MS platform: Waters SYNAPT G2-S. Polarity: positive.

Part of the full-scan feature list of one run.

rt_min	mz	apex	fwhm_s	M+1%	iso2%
0.91	673.3382	2.8e2	40	-	-
0.91	208.0322	2.6e2	28	-	-
0.99	199.1802	6.4e2	52	-	-
0.99	176.1281	4.1e2	35	-	-
0.99	224.1274	3.7e2	40	-	-
0.99	280.1883	3.6e2	32	-	-
0.99	103.0759	3.1e2	25	-	-
0.99	193.1686	2.1e2	28	-	-
1.05	177.1265	2.9e2	35	-	-
1.05	144.9279	2.0e2	20	-	-
2.03	355.2614	9.7e2	33	-	-
2.03	295.1007	9.0e2	17	-	-
2.03	703.5024	8.5e2	24	-	-
2.09	748.5307	1.2e3	33	-	-
2.09	803.2424	1.1e3	17	-	-
2.09	726.2254	1.1e3	38	-	-
2.09	836.5793	1.1e3	29	-	-
2.09	617.4637	6.8e2	21	-	-
2.17	727.2254	1.1e3	38	-	-
2.23	825.5588	1.1e3	46	-	-
2.23	814.0719	1.1e3	46	-	-
2.23	840.5766	1.0e3	34	-	-
2.23	794.5710	1.0e3	33	-	-
2.23	742.4653	9.6e2	29	-	-
2.23	176.8753	9.0e2	79	-	-
2.23	520.2996	8.3e2	58	-	-
2.23	849.5461	7.8e2	42	-	-
2.31	792.0558	1.2e3	41	-	-
2.31	481.2576	1.1e3	41	-	-
2.31	843.5827	9.4e2	38	-	-
2.31	799.5610	9.2e2	33	-	-
2.31	785.4470	9.1e2	29	-	-
2.31	309.1889	8.7e2	37	-	-
2.31	209.2007	8.5e2	246	-	-
2.31	755.5283	8.3e2	33	-	-
2.31	289.1409	5.7e2	33	-	-
2.37	103.9562	9.0e2	99	-	-
2.37	406.2481	8.5e2	21	-	-
2.37	469.2507	8.4e2	46	-	-
2.37	701.3896	8.4e2	49	-	-
2.37	679.4083	7.5e2	24	-	-
2.37	324.2000	7.4e2	21	-	-
2.37	266.9996	7.2e2	33	-	-
2.46	622.3999	1.1e3	34	-	-
2.46	444.2011	1.1e3	58	-	-
2.46	499.7755	1.1e3	37	-	-
2.46	357.0120	1.0e3	51	-	-
2.46	179.0355	9.6e2	58	-	-
2.46	583.2718	9.5e2	49	-	-
2.46	627.2957	9.2e2	29	-	-
2.46	362.2215	9.0e2	58	-	-
2.46	357.0663	8.7e2	229	-	-
2.46	120.9824	8.7e2	29	-	-
2.46	429.0879	8.4e2	29	-	-
2.46	381.1979	6.9e2	33	-	-
2.52	741.5279	1.0e3	37	-	-
2.52	384.2339	9.5e2	46	-	-
2.52	416.0358	7.8e2	201	-	-
2.52	477.7626	7.5e2	16	-	-
2.58	521.7913	1.1e3	37	-	-
2.58	813.6795	1.0e3	41	-	-
2.58	539.2482	9.7e2	21	-	-
2.58	425.2245	9.3e2	25	-	-
2.58	303.1399	8.1e2	32	-	-
2.58	607.3754	6.9e2	58	-	-
2.58	567.3283	6.1e2	37	-	-
2.66	500.2899	1.1e3	73	-	-
2.66	581.3619	9.8e2	54	-	-
2.66	657.3620	8.7e2	45	-	-
2.66	237.1964	8.6e2	119	-	-
2.66	285.3346	7.6e2	92	-	-
2.66	538.2553	6.2e2	37	-	-
2.72	280.1751	9.0e2	33	-	-
2.72	590.1919	6.8e2	63	-	-
2.72	836.5938	6.6e2	42	-	-
2.72	368.4240	6.4e2	87	-	-
2.80	552.2371	1.0e3	83	-	-
2.80	375.2130	8.4e2	123	-	-
2.80	331.2074	7.9e2	95	-	-
2.80	152.1078	6.6e2	61	-	-
2.80	518.2916	5.9e2	37	-	-
2.80	622.4079	5.7e2	51	-	-
2.86	741.4706	8.1e2	34	-	-
2.86	671.3201	7.6e2	25	-	-
2.86	539.2396	6.6e2	17	-	-
2.86	740.5254	6.2e2	17	-	-
2.86	635.3848	5.7e2	20	-	-
2.86	211.1459	4.5e2	49	-	-
2.94	571.3544	1.1e3	37	-	-
2.94	447.2381	8.9e2	49	-	-
2.94	214.2526	8.2e2	242	-	-
2.94	515.3111	7.9e2	115	-	-
2.94	511.3236	7.9e2	24	-	-
2.94	124.0872	7.3e2	168	-	-
2.94	210.1847	7.0e2	78	-	-
2.94	550.3276	6.5e2	53	-	-
2.94	631.1098	6.1e2	95	-	-
3.00	752.2306	1.1e3	132	-	-
3.00	327.2017	1.0e3	25	-	-
3.00	606.3758	7.0e2	41	-	-
3.06	552.4002	1.2e3	20	-	-
3.06	653.4183	8.4e2	32	-	-
3.06	125.1077	7.9e2	103	-	-
3.06	584.3085	7.4e2	49	-	-
3.06	580.2791	4.8e2	49	-	-
3.14	523.2990	5.8e2	32	-	-
3.14	277.1913	5.7e2	46	-	-
3.20	538.3842	8.1e2	41	-	-
3.20	578.2344	6.0e2	49	-	-
3.20	536.2425	5.8e2	123	-	-
3.20	388.3927	5.8e2	111	-	-
3.20	598.2977	4.7e2	34	-	-
3.28	504.3412	1.1e3	37	-	-
3.28	550.3813	9.5e2	29	-	-
3.28	125.0713	8.2e2	140	-	-
3.28	141.0701	7.9e2	107	-	-
3.28	479.2653	6.5e2	61	-	-
3.28	269.2250	5.9e2	34	-	-
3.28	484.2839	5.9e2	25	-	-
3.28	280.0954	5.6e2	110	-	-
3.28	185.1333	5.6e2	32	-	-
3.28	225.1947	4.4e2	98	-	-
3.34	508.3723	1.0e3	49	-	-
3.34	460.2493	9.9e2	70	-	-
3.34	125.0002	9.0e2	58	-	-
3.34	538.1608	9.0e2	169	-	-
3.34	387.2865	8.7e2	34	-	-
3.34	219.1867	7.6e2	140	-	-
3.34	159.1167	7.3e2	90	-	-
3.34	567.3213	7.3e2	41	-	-
3.34	359.2578	7.2e2	20	-	-
3.34	413.2652	6.9e2	110	-	-
3.34	578.2282	6.9e2	70	-	-
3.34	225.1618	6.8e2	127	-	-
3.34	206.1169	6.3e2	65	-	-
3.34	526.3260	6.3e2	49	-	-
3.34	199.1474	6.1e2	94	-	-
3.34	530.3157	6.1e2	24	-	-
3.34	837.7654	5.9e2	36	-	-
3.34	119.0869	5.7e2	123	-	-
3.34	166.1592	4.9e2	95	-	-
3.42	450.2678	1.1e3	82	-	-
3.42	133.0639	1.1e3	299	-	-
3.42	401.2351	9.0e2	29	-	-
3.42	342.0172	7.6e2	160	-	-
3.42	465.2691	7.6e2	29	-	-
3.42	221.0840	7.1e2	183	-	-
3.42	258.1105	6.7e2	16	-	-
3.42	636.2439	5.6e2	29	-	-
3.42	165.0693	5.2e2	34	-	-
3.42	487.5059	4.9e2	44	-	-
3.42	173.1320	4.0e2	29	-	-
3.48	520.2727	1.2e3	66	-	-
3.48	497.3081	1.1e3	58	-	-
3.48	532.2771	8.6e2	37	-	-
3.48	183.1164	7.5e2	32	-	-
3.48	503.3324	7.1e2	29	-	-
3.48	475.2190	7.0e2	58	-	-
3.48	241.1585	5.6e2	46	-	-
3.48	501.2834	5.4e2	71	-	-
3.48	463.3032	5.3e2	90	-	-
3.48	176.1069	5.2e2	106	-	-
3.54	468.3061	1.1e3	29	-	-
3.54	482.3586	1.1e3	41	-	-
3.54	339.2882	1.0e3	44	-	-
3.54	708.1330	8.7e2	49	-	-
3.54	614.1782	8.1e2	115	-	-
3.54	459.4742	7.9e2	66	-	-
3.54	223.1475	7.8e2	78	-	-
3.54	784.4931	6.1e2	41	-	-
3.54	524.2681	5.9e2	29	-	-
3.62	347.1817	1.1e3	136	-	-
3.62	199.1806	7.9e2	140	-	-
3.62	592.2506	7.5e2	49	-	-
3.62	343.9910	6.5e2	62	-	-
3.62	292.1997	5.9e2	37	-	-
3.62	693.1725	5.7e2	65	-	-
3.62	237.1607	5.7e2	44	-	-
3.62	171.1164	4.5e2	82	-	-
3.62	296.2947	3.9e2	29	-	-
3.68	462.2963	9.9e2	29	-	-
3.68	464.3129	8.9e2	32	-	-
3.68	520.2804	8.8e2	37	-	-
3.68	812.5410	8.4e2	41	-	-
3.68	813.5413	7.5e2	17	-	-
3.68	710.2014	6.1e2	225	-	-
3.68	239.1785	6.0e2	49	-	-
3.68	160.9021	4.7e2	73	-	-
3.76	651.5332	8.3e2	46	-	-
3.76	242.2837	7.0e2	111	-	-
3.76	191.0553	5.7e2	46	-	-
3.76	170.1308	5.6e2	53	-	-
3.82	603.5316	8.4e2	25	-	-
3.82	386.2784	7.3e2	61	-	-
3.82	518.2595	6.2e2	46	-	-
3.82	570.2716	6.1e2	29	-	-
3.82	241.2719	4.3e2	20	-	-
3.82	363.3091	4.1e2	203	-	-
3.90	327.0736	1.1e3	37	-	-
3.90	343.0436	1.0e3	25	-	-
